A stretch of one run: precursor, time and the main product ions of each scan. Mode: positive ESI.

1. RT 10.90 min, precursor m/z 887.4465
158.966 = 257
175.949 = 83
216.915 = 111
226.951 = 380
362.927 = 88
383.233 = 85
430.931 = 125
441.291 = 103
455.313 = 999
456.314 = 240
457.265 = 90
469.290 = 103
494.568 = 173
495.563 = 180
551.246 = 85
583.872 = 85
608.261 = 135
885.555 = 265

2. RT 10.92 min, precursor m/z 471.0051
116.050 = 206
128.141 = 215
129.989 = 285
155.140 = 206
158.964 = 215
172.117 = 999
200.957 = 180
226.953 = 368
265.962 = 302
270.983 = 188
284.030 = 197
288.042 = 232
325.217 = 201
334.815 = 223
427.239 = 197
469.294 = 933
469.327 = 315
469.389 = 399

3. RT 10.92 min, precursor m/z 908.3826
226.952 = 125
350.305 = 92
460.223 = 118
493.250 = 76
494.567 = 999
495.569 = 253
520.246 = 190
521.252 = 188
606.283 = 94
607.290 = 144
608.294 = 79
887.561 = 69
890.559 = 76
894.566 = 81
903.562 = 68
904.566 = 490
905.569 = 217
906.570 = 121

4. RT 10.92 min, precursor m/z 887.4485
189.017 = 68
208.971 = 79
226.950 = 274
243.946 = 93
256.981 = 68
334.196 = 72
362.927 = 94
441.299 = 89
455.312 = 999
456.316 = 445
457.265 = 93
457.310 = 120
494.568 = 240
495.570 = 136
609.253 = 77
884.510 = 84
885.551 = 201
885.636 = 107

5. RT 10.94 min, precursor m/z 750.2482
158.920 = 21
226.884 = 26
474.784 = 23
655.111 = 22
693.137 = 56
694.137 = 22
709.158 = 999
710.164 = 365
711.159 = 511
712.161 = 190
713.164 = 37
714.169 = 29
747.276 = 23

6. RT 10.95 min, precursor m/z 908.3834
226.884 = 120
461.080 = 72
494.412 = 999
495.416 = 212
519.074 = 130
520.084 = 137
521.087 = 90
522.092 = 73
606.097 = 68
607.097 = 199
608.098 = 93
635.086 = 61
770.601 = 77
890.293 = 58
903.273 = 61
904.283 = 423
905.286 = 302
906.287 = 53

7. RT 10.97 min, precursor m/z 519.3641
184.774 = 324
190.917 = 246
197.853 = 285
222.039 = 391
226.808 = 469
233.809 = 257
268.122 = 246
270.146 = 525
291.050 = 268
294.082 = 279
306.993 = 262
379.714 = 285
441.023 = 357
455.027 = 999
516.989 = 257
517.051 = 541
517.106 = 251
517.146 = 335

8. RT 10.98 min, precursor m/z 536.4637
129.909 = 696
158.868 = 478
185.974 = 387
219.984 = 352
242.816 = 366
265.796 = 999
270.149 = 359
282.142 = 408
354.975 = 380
436.811 = 422
456.029 = 394
469.051 = 394
469.986 = 352
496.184 = 415
533.997 = 401
534.037 = 352
534.150 = 457
534.940 = 513

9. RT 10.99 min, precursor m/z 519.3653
107.896 = 264
196.008 = 238
226.812 = 724
232.838 = 264
270.147 = 222
296.793 = 254
304.891 = 243
360.892 = 227
441.019 = 375
455.028 = 787
478.900 = 248
485.001 = 248
488.020 = 301
516.258 = 269
516.890 = 243
517.042 = 999
517.136 = 280
517.212 = 386

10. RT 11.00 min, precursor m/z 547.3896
150.033 = 546
229.012 = 604
255.772 = 604
268.130 = 720
269.139 = 988
344.702 = 511
371.935 = 523
426.043 = 627
442.028 = 535
480.969 = 674
482.966 = 569
502.934 = 535
505.060 = 523
511.536 = 592
544.914 = 592
544.994 = 790
545.066 = 999
545.500 = 581

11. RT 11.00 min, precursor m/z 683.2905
135.927 = 519
149.041 = 461
150.041 = 500
174.029 = 441
226.814 = 470
230.789 = 568
243.784 = 480
250.949 = 441
335.013 = 461
379.678 = 999
515.555 = 774
516.195 = 461
520.711 = 500
592.285 = 548
604.539 = 510
619.357 = 461
658.000 = 529
662.017 = 529

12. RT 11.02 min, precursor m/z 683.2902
134.913 = 537
172.011 = 650
175.846 = 562
232.840 = 637
262.955 = 699
298.108 = 525
300.797 = 936
300.937 = 600
378.696 = 537
382.784 = 612
407.043 = 612
494.959 = 550
527.065 = 662
619.156 = 687
666.988 = 537
679.014 = 824
681.056 = 712
681.140 = 999

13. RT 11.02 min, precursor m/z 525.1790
184.775 = 76
255.776 = 50
256.809 = 57
270.146 = 183
320.144 = 57
320.672 = 65
342.053 = 66
437.220 = 60
455.031 = 210
455.867 = 52
456.033 = 124
457.021 = 86
521.357 = 60
521.957 = 51
522.150 = 58
522.271 = 999
522.987 = 88
523.274 = 656

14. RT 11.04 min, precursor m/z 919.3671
476.970 = 313
490.936 = 303
504.940 = 337
505.950 = 762
517.909 = 377
532.919 = 325
533.928 = 756
534.925 = 494
535.906 = 332
562.912 = 602
577.928 = 676
603.886 = 276
604.893 = 292
608.893 = 284
619.912 = 323
621.886 = 428
650.874 = 305
917.005 = 999

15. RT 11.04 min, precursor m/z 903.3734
226.812 = 341
459.937 = 225
460.944 = 164
491.944 = 327
492.942 = 147
495.263 = 149
504.911 = 239
518.917 = 453
519.922 = 999
520.922 = 316
547.931 = 129
574.897 = 294
592.906 = 162
605.905 = 664
606.905 = 401
634.894 = 165
885.000 = 135
886.006 = 184

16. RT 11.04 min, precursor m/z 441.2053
129.911 = 65
242.135 = 68
262.742 = 60
262.933 = 73
304.788 = 60
308.701 = 62
314.964 = 119
325.070 = 65
349.049 = 75
370.938 = 118
371.944 = 63
409.970 = 91
437.965 = 88
438.230 = 999
438.306 = 96
438.968 = 162
439.229 = 776
439.289 = 59

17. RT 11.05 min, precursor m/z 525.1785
184.777 = 42
185.999 = 37
282.156 = 43
366.169 = 36
372.927 = 34
429.174 = 32
434.487 = 30
455.031 = 149
456.023 = 41
457.189 = 33
458.734 = 32
518.010 = 34
521.146 = 36
522.151 = 52
522.272 = 999
522.366 = 40
523.144 = 34
523.273 = 424

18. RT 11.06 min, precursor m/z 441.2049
172.966 = 73
184.775 = 70
214.123 = 62
214.846 = 60
218.783 = 73
226.815 = 70
320.964 = 75
370.937 = 95
372.978 = 75
376.004 = 85
400.911 = 65
406.463 = 70
424.962 = 87
437.968 = 161
438.233 = 999
439.073 = 63
439.233 = 526

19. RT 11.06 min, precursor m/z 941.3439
226.810 = 564
430.652 = 196
441.023 = 231
442.035 = 260
494.258 = 294
519.153 = 999
520.157 = 673
521.148 = 273
522.272 = 236
523.269 = 252
549.886 = 233
556.865 = 254
557.878 = 337
584.884 = 305
593.866 = 201
864.986 = 196
923.959 = 244
939.005 = 286

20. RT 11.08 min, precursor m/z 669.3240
172.976 = 506
173.051 = 331
196.981 = 371
226.813 = 904
248.961 = 351
283.090 = 506
284.097 = 392
311.106 = 999
312.100 = 540
362.704 = 560
521.125 = 364
647.386 = 385
659.561 = 331
665.026 = 425
666.999 = 412
667.129 = 486
667.247 = 547
667.572 = 405

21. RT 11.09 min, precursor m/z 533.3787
172.977 = 337
226.807 = 564
265.805 = 447
265.876 = 288
270.149 = 276
298.135 = 313
340.149 = 276
396.869 = 300
469.074 = 288
491.026 = 325
494.274 = 300
529.993 = 674
530.201 = 950
530.868 = 313
531.024 = 466
531.066 = 919
531.110 = 999
531.208 = 980

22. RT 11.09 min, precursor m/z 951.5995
150.045 = 71
226.815 = 78
362.705 = 64
441.027 = 234
442.033 = 90
455.004 = 95
455.034 = 194
495.269 = 87
517.136 = 69
519.158 = 999
520.161 = 315
521.136 = 353
522.135 = 164
522.278 = 112
523.280 = 79
533.163 = 80
536.279 = 65
707.932 = 79

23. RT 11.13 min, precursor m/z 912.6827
158.869 = 30
226.814 = 31
331.993 = 27
438.884 = 36
494.267 = 999
495.269 = 390
496.271 = 58
497.274 = 31
505.967 = 36
506.966 = 36
519.162 = 37
521.173 = 39
532.931 = 38
533.941 = 66
534.918 = 39
621.940 = 27
891.029 = 38
909.093 = 51

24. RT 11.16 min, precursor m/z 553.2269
122.019 = 99
165.989 = 84
173.935 = 80
232.783 = 73
268.148 = 71
298.185 = 68
440.946 = 87
485.011 = 77
496.978 = 999
497.980 = 501
508.243 = 68
509.235 = 109
512.983 = 100
515.004 = 68
550.293 = 487
551.023 = 619
551.183 = 79
551.306 = 246

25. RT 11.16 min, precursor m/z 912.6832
226.814 = 58
228.990 = 31
300.793 = 31
347.110 = 31
362.706 = 29
459.940 = 28
491.658 = 32
494.268 = 999
495.271 = 283
496.275 = 112
497.276 = 40
498.286 = 32
505.966 = 46
534.936 = 34
535.915 = 38
548.925 = 42
909.090 = 46
910.106 = 33

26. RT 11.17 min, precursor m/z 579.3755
158.868 = 329
193.007 = 292
216.945 = 286
226.814 = 707
282.147 = 323
308.933 = 335
321.671 = 432
362.953 = 573
363.961 = 481
385.145 = 317
520.039 = 676
536.262 = 487
560.985 = 329
576.038 = 981
577.041 = 767
577.127 = 347
577.172 = 999
577.259 = 311

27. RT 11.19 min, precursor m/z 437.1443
98.036 = 390
184.778 = 314
218.789 = 295
226.989 = 258
232.835 = 320
232.874 = 270
242.145 = 270
252.720 = 264
268.147 = 270
300.785 = 339
301.717 = 333
310.866 = 314
367.009 = 276
375.056 = 276
433.946 = 283
434.026 = 999
434.963 = 352
435.030 = 603

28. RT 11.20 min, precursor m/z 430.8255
141.087 = 57
149.002 = 58
158.867 = 105
176.058 = 90
190.912 = 67
226.816 = 999
227.815 = 103
311.109 = 194
314.969 = 54
362.063 = 72
362.707 = 64
389.737 = 54
397.009 = 91
414.994 = 55
428.098 = 62
428.897 = 60
428.963 = 72
429.056 = 225

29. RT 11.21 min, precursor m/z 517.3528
61.885 = 228
158.870 = 455
174.836 = 283
196.879 = 289
226.814 = 999
243.796 = 533
245.079 = 294
264.031 = 300
373.044 = 266
422.007 = 250
441.036 = 450
477.019 = 355
495.989 = 338
496.189 = 250
514.224 = 416
514.974 = 272
515.131 = 294
515.215 = 244

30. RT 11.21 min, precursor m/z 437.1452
107.900 = 246
171.001 = 216
216.792 = 221
232.837 = 427
284.122 = 246
300.993 = 231
319.043 = 296
350.893 = 221
353.997 = 211
361.038 = 256
370.938 = 306
374.051 = 276
375.047 = 326
396.462 = 216
434.025 = 999
434.924 = 241
434.955 = 412
435.033 = 527

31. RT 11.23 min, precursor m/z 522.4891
107.903 = 277
194.974 = 217
254.975 = 217
271.160 = 282
299.168 = 252
320.672 = 247
389.949 = 217
427.152 = 257
442.982 = 212
450.943 = 237
455.046 = 303
456.558 = 394
482.682 = 217
490.801 = 217
519.156 = 757
519.252 = 585
520.163 = 540
520.256 = 999

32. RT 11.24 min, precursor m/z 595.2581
150.034 = 556
158.866 = 569
184.782 = 607
226.814 = 999
230.977 = 620
242.969 = 683
252.721 = 809
256.977 = 721
277.776 = 607
304.987 = 670
306.845 = 581
326.139 = 581
466.233 = 569
509.092 = 607
524.974 = 809
545.050 = 620
592.008 = 581
593.048 = 872

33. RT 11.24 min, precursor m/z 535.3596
148.956 = 408
165.993 = 416
216.813 = 392
224.874 = 455
226.817 = 455
254.133 = 535
256.114 = 575
265.805 = 719
284.119 = 999
329.113 = 360
478.238 = 376
492.251 = 520
493.277 = 448
498.669 = 376
521.302 = 376
532.041 = 895
532.967 = 464
533.183 = 424

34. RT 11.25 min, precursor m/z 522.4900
97.043 = 249
177.007 = 211
184.776 = 417
226.812 = 287
244.836 = 211
270.155 = 379
284.118 = 240
320.701 = 299
430.657 = 320
455.038 = 573
509.397 = 223
519.012 = 312
519.157 = 645
519.248 = 674
520.032 = 223
520.167 = 341
520.271 = 999
520.932 = 417

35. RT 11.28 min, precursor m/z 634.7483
158.868 = 397
226.815 = 853
243.030 = 95
283.093 = 126
295.757 = 93
320.671 = 91
362.709 = 604
395.175 = 90
430.654 = 999
431.659 = 176
498.605 = 121
502.277 = 91
564.164 = 153
566.551 = 116
568.963 = 123
630.546 = 91
632.048 = 140
633.069 = 155

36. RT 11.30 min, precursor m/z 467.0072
115.983 = 294
129.910 = 333
150.034 = 283
158.866 = 316
172.015 = 305
226.817 = 977
259.989 = 266
265.801 = 999
274.951 = 277
307.050 = 311
330.796 = 305
339.749 = 261
384.945 = 255
392.947 = 272
464.007 = 460
464.022 = 272
464.943 = 333
465.236 = 438

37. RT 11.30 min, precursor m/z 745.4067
226.814 = 143
233.763 = 91
234.948 = 93
281.915 = 101
301.031 = 93
304.093 = 103
305.785 = 107
311.105 = 97
311.742 = 113
354.051 = 107
416.875 = 103
659.745 = 105
663.762 = 101
708.049 = 93
708.953 = 999
709.958 = 101
735.547 = 93
743.087 = 143

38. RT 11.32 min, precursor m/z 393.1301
115.984 = 308
158.867 = 353
165.988 = 346
173.022 = 353
188.970 = 315
193.974 = 436
226.813 = 999
258.973 = 428
279.117 = 315
310.816 = 346
324.867 = 346
329.049 = 375
352.903 = 383
360.055 = 353
364.037 = 368
390.025 = 833
390.955 = 698
391.017 = 661

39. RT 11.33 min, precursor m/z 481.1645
127.069 = 113
142.871 = 181
164.043 = 119
226.817 = 319
242.785 = 113
256.154 = 138
266.974 = 116
278.094 = 108
283.096 = 119
344.751 = 127
370.942 = 105
409.967 = 105
414.912 = 113
418.958 = 108
441.031 = 999
442.026 = 364
452.168 = 108
478.947 = 113

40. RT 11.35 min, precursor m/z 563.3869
90.922 = 126
158.868 = 278
184.101 = 122
226.814 = 814
239.015 = 124
294.763 = 303
302.801 = 145
340.175 = 142
362.707 = 999
384.066 = 117
430.652 = 627
432.938 = 122
515.003 = 140
560.543 = 156
560.983 = 379
561.055 = 354
561.132 = 239
561.177 = 388

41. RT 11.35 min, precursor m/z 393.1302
158.868 = 488
165.982 = 449
174.916 = 433
190.916 = 426
226.814 = 999
278.001 = 387
294.062 = 348
324.795 = 341
335.017 = 279
346.323 = 333
354.872 = 379
374.003 = 317
390.018 = 519
390.915 = 310
390.963 = 279
391.036 = 558
391.080 = 310

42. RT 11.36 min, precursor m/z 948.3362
226.818 = 208
275.993 = 161
345.947 = 108
350.092 = 999
351.098 = 277
441.028 = 118
474.953 = 122
496.273 = 130
519.157 = 121
547.044 = 186
574.921 = 115
575.934 = 107
927.972 = 372
928.963 = 129
929.029 = 112
929.959 = 290
930.965 = 105
945.964 = 194

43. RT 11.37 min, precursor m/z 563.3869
130.133 = 110
158.916 = 360
159.916 = 160
191.048 = 110
226.885 = 999
249.108 = 110
294.849 = 358
355.811 = 107
362.818 = 760
427.146 = 114
430.784 = 390
469.836 = 146
503.145 = 107
560.264 = 121
560.348 = 126
561.151 = 461
561.228 = 354
561.351 = 554

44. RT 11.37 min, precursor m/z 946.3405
226.882 = 250
294.037 = 146
350.199 = 999
351.204 = 616
453.145 = 139
490.158 = 152
496.422 = 155
515.724 = 141
519.318 = 168
546.199 = 244
547.207 = 195
548.205 = 139
896.221 = 219
928.238 = 657
929.238 = 193
930.226 = 301
931.227 = 198
932.233 = 162

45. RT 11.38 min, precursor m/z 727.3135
119.012 = 367
184.830 = 558
226.885 = 514
243.866 = 639
252.795 = 544
294.782 = 397
295.120 = 448
369.145 = 441
500.235 = 382
513.075 = 382
685.229 = 999
686.216 = 521
710.095 = 367
723.180 = 485
725.297 = 433
725.371 = 551
725.543 = 433
727.309 = 580

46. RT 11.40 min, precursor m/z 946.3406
158.961 = 70
226.952 = 72
276.160 = 113
350.304 = 999
351.309 = 133
430.907 = 71
486.312 = 85
490.309 = 107
494.568 = 94
495.564 = 101
519.470 = 126
896.495 = 122
928.516 = 411
929.521 = 218
930.516 = 450
931.517 = 130
932.529 = 111
942.547 = 82

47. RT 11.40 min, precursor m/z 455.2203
116.053 = 123
135.116 = 126
141.126 = 120
200.235 = 149
248.129 = 161
315.151 = 152
329.133 = 164
352.284 = 130
371.163 = 186
402.236 = 149
413.197 = 123
413.262 = 130
414.284 = 155
415.279 = 152
417.228 = 139
431.010 = 126
452.515 = 999
453.519 = 411

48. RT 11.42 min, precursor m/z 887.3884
226.952 = 119
362.932 = 82
459.216 = 290
469.330 = 125
473.229 = 80
487.246 = 105
488.254 = 93
494.563 = 155
515.241 = 443
516.246 = 152
519.473 = 91
547.264 = 239
575.264 = 999
576.269 = 557
577.265 = 97
869.550 = 133
870.569 = 100
885.545 = 393

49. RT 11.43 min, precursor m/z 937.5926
226.951 = 150
257.073 = 91
310.838 = 64
441.296 = 139
442.304 = 114
494.568 = 248
495.578 = 131
503.244 = 170
519.474 = 999
519.551 = 98
520.477 = 349
521.477 = 180
522.593 = 84
585.261 = 91
634.869 = 67
694.278 = 82
816.512 = 68
935.551 = 127

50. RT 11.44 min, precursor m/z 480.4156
98.981 = 287
102.092 = 261
148.000 = 287
174.940 = 274
221.112 = 353
238.264 = 274
276.164 = 294
395.400 = 294
413.261 = 379
441.298 = 999
441.346 = 359
442.299 = 549
443.302 = 268
477.307 = 405
477.478 = 470
478.277 = 274
478.319 = 300
478.520 = 327

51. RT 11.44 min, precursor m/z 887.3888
226.951 = 163
294.938 = 79
459.221 = 146
473.234 = 241
474.238 = 127
487.250 = 271
488.252 = 84
494.563 = 146
515.244 = 725
516.249 = 245
547.263 = 165
548.278 = 107
575.265 = 999
576.268 = 400
577.265 = 138
869.548 = 128
870.554 = 95
885.552 = 226

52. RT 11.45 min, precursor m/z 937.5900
158.965 = 77
226.951 = 154
430.917 = 75
436.310 = 67
441.298 = 131
442.296 = 98
494.567 = 212
495.566 = 92
503.243 = 232
504.248 = 91
519.474 = 999
520.477 = 607
521.482 = 106
522.592 = 66
607.252 = 80
693.303 = 88
694.303 = 66
935.545 = 173

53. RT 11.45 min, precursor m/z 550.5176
120.984 = 382
129.991 = 390
138.114 = 365
226.952 = 365
254.282 = 512
282.324 = 430
300.353 = 365
307.224 = 390
331.183 = 374
332.187 = 422
465.240 = 365
465.521 = 390
481.258 = 999
482.293 = 390
517.200 = 374
547.366 = 357
547.584 = 438
548.361 = 577

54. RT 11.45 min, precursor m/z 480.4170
109.103 = 210
122.098 = 330
150.135 = 196
212.231 = 196
226.944 = 196
227.058 = 196
254.288 = 292
256.265 = 531
269.259 = 220
311.034 = 229
312.088 = 220
336.357 = 225
413.264 = 239
415.198 = 206
441.295 = 999
442.297 = 574
478.228 = 196
478.297 = 210

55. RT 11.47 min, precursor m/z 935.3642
158.964 = 199
226.951 = 330
362.926 = 101
434.290 = 105
441.296 = 199
442.298 = 125
473.120 = 99
494.568 = 197
498.911 = 118
503.242 = 661
504.250 = 283
519.474 = 999
520.480 = 405
608.254 = 139
693.289 = 407
694.291 = 140
695.302 = 133
933.594 = 130

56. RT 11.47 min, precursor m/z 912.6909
197.992 = 60
226.950 = 118
248.148 = 59
421.233 = 59
464.888 = 60
494.565 = 999
495.570 = 413
496.574 = 98
589.275 = 60
633.230 = 63
675.317 = 127
676.301 = 70
769.721 = 63
909.541 = 101
909.637 = 110
909.874 = 57
910.562 = 153
910.655 = 66

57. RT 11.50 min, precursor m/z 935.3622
226.948 = 141
243.937 = 139
362.923 = 259
477.270 = 134
494.267 = 145
494.563 = 430
503.243 = 999
504.247 = 331
519.479 = 470
520.246 = 136
520.475 = 116
606.290 = 190
607.259 = 176
608.261 = 135
609.274 = 120
611.247 = 154
693.286 = 597
694.287 = 212

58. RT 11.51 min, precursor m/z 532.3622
155.025 = 297
166.008 = 291
169.050 = 291
226.951 = 761
284.294 = 565
291.202 = 285
329.184 = 375
340.262 = 285
395.203 = 273
398.362 = 470
404.154 = 279
424.987 = 279
447.215 = 262
465.004 = 262
486.348 = 256
529.816 = 279
530.526 = 297
532.355 = 999

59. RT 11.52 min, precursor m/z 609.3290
129.989 = 292
165.066 = 256
165.086 = 268
200.963 = 351
226.952 = 505
243.944 = 446
265.958 = 327
270.978 = 285
335.992 = 274
337.142 = 357
341.212 = 999
411.129 = 297
511.500 = 285
520.587 = 268
606.391 = 268
606.426 = 565
606.636 = 411
607.449 = 262

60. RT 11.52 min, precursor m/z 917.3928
226.951 = 526
242.925 = 169
441.288 = 309
473.255 = 183
487.248 = 212
494.564 = 617
495.567 = 691
515.242 = 341
516.250 = 258
563.263 = 158
589.276 = 610
590.283 = 362
639.313 = 307
649.295 = 183
675.317 = 999
676.316 = 493
677.321 = 212
719.853 = 165

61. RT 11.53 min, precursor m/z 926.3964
116.072 = 178
226.952 = 240
276.154 = 130
364.319 = 937
365.327 = 311
447.922 = 112
465.385 = 112
494.566 = 999
495.567 = 251
504.322 = 116
597.250 = 121
683.287 = 415
787.844 = 137
908.576 = 353
909.586 = 121
910.577 = 192
911.577 = 111
924.548 = 190

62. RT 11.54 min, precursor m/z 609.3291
130.165 = 132
133.102 = 135
134.995 = 125
135.012 = 128
226.956 = 139
283.257 = 203
291.233 = 137
292.238 = 142
299.064 = 118
341.210 = 999
342.213 = 250
356.072 = 151
361.326 = 149
520.580 = 153
529.295 = 120
550.233 = 120
606.425 = 153
607.435 = 144

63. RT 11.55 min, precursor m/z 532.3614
136.117 = 266
158.969 = 250
201.135 = 234
226.949 = 999
242.922 = 324
352.394 = 276
361.106 = 245
398.358 = 361
399.363 = 393
430.919 = 457
456.303 = 250
464.262 = 314
488.318 = 266
493.342 = 276
529.230 = 239
529.315 = 324
530.526 = 303
532.357 = 643

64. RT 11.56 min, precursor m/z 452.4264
123.116 = 999
127.150 = 803
134.998 = 946
149.025 = 803
164.144 = 696
184.890 = 892
189.015 = 750
247.052 = 785
316.179 = 839
318.313 = 678
320.853 = 678
325.105 = 821
331.208 = 660
352.214 = 750
379.773 = 713
384.176 = 803
414.302 = 946
449.375 = 678

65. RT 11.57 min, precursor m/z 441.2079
186.183 = 297
214.257 = 421
226.953 = 371
315.160 = 438
316.179 = 396
371.160 = 421
372.155 = 289
389.161 = 330
396.378 = 314
399.268 = 289
401.274 = 355
438.233 = 512
438.461 = 999
438.529 = 330
439.239 = 809
439.333 = 338
439.471 = 330
439.501 = 215

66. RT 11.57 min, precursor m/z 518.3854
123.094 = 396
158.961 = 767
173.123 = 456
226.952 = 999
240.275 = 508
254.029 = 379
294.945 = 405
300.229 = 439
319.191 = 387
346.120 = 396
362.933 = 405
441.305 = 379
453.214 = 396
471.346 = 491
503.305 = 439
515.386 = 551
516.286 = 413
516.527 = 387

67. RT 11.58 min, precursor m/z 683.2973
135.005 = 678
149.043 = 620
150.126 = 666
158.979 = 632
223.064 = 999
226.952 = 781
255.115 = 563
256.926 = 643
341.018 = 907
359.031 = 597
429.082 = 896
499.318 = 575
619.475 = 575
620.724 = 563
628.537 = 563
630.859 = 746
668.507 = 551
681.407 = 735

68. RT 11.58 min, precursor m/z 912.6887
158.963 = 114
226.952 = 97
362.924 = 99
473.227 = 108
487.256 = 115
494.565 = 999
495.567 = 356
496.566 = 129
515.243 = 359
589.279 = 612
590.288 = 152
675.314 = 687
676.315 = 366
885.538 = 207
886.551 = 99
909.546 = 245
909.647 = 97
910.548 = 275

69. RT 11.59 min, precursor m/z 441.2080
173.076 = 293
176.039 = 293
187.186 = 341
214.117 = 299
243.939 = 390
265.958 = 280
290.099 = 304
301.969 = 335
371.156 = 633
437.239 = 999
438.239 = 494
438.463 = 810
438.502 = 713
439.175 = 304
439.232 = 402
439.242 = 573
439.343 = 311
439.478 = 719

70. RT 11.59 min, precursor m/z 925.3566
226.948 = 315
276.160 = 186
362.925 = 156
364.321 = 425
365.320 = 253
441.295 = 174
477.252 = 162
494.561 = 999
495.566 = 269
508.574 = 148
539.238 = 166
541.235 = 162
623.252 = 144
682.272 = 198
683.282 = 791
907.544 = 166
908.553 = 144
923.570 = 204

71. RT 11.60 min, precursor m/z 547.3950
169.197 = 531
184.887 = 541
200.951 = 520
226.947 = 739
266.049 = 562
275.324 = 562
281.009 = 531
298.352 = 541
369.118 = 520
429.450 = 520
431.295 = 520
481.262 = 999
482.258 = 531
503.252 = 562
523.970 = 551
544.381 = 707
544.475 = 520
544.509 = 593

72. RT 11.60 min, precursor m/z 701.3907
90.975 = 147
158.964 = 296
226.948 = 999
271.979 = 129
278.204 = 134
362.923 = 378
389.337 = 170
427.209 = 126
430.913 = 710
492.546 = 131
498.901 = 306
566.878 = 183
637.404 = 142
655.441 = 157
698.482 = 420
698.981 = 747
699.490 = 353
701.382 = 144

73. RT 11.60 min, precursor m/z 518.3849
107.969 = 724
138.104 = 562
172.119 = 624
226.992 = 574
240.268 = 999
245.066 = 524
270.318 = 637
289.323 = 649
368.144 = 549
379.912 = 637
417.284 = 587
451.128 = 549
473.322 = 562
485.286 = 599
485.781 = 562
503.323 = 574
515.306 = 799
516.537 = 724

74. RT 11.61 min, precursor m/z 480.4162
140.958 = 266
173.118 = 246
214.250 = 241
226.956 = 276
228.233 = 487
243.952 = 221
256.262 = 874
257.265 = 321
284.293 = 296
298.335 = 211
312.316 = 211
316.320 = 251
354.371 = 261
401.182 = 251
423.215 = 226
441.294 = 999
478.229 = 226
478.483 = 251

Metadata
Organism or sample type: Cyanobacteria
Acquired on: maXis
Preparation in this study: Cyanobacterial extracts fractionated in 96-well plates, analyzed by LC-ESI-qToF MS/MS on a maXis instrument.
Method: LC-ESI-qToF MS/MS, maXis
Dataset: Cyanobacteria
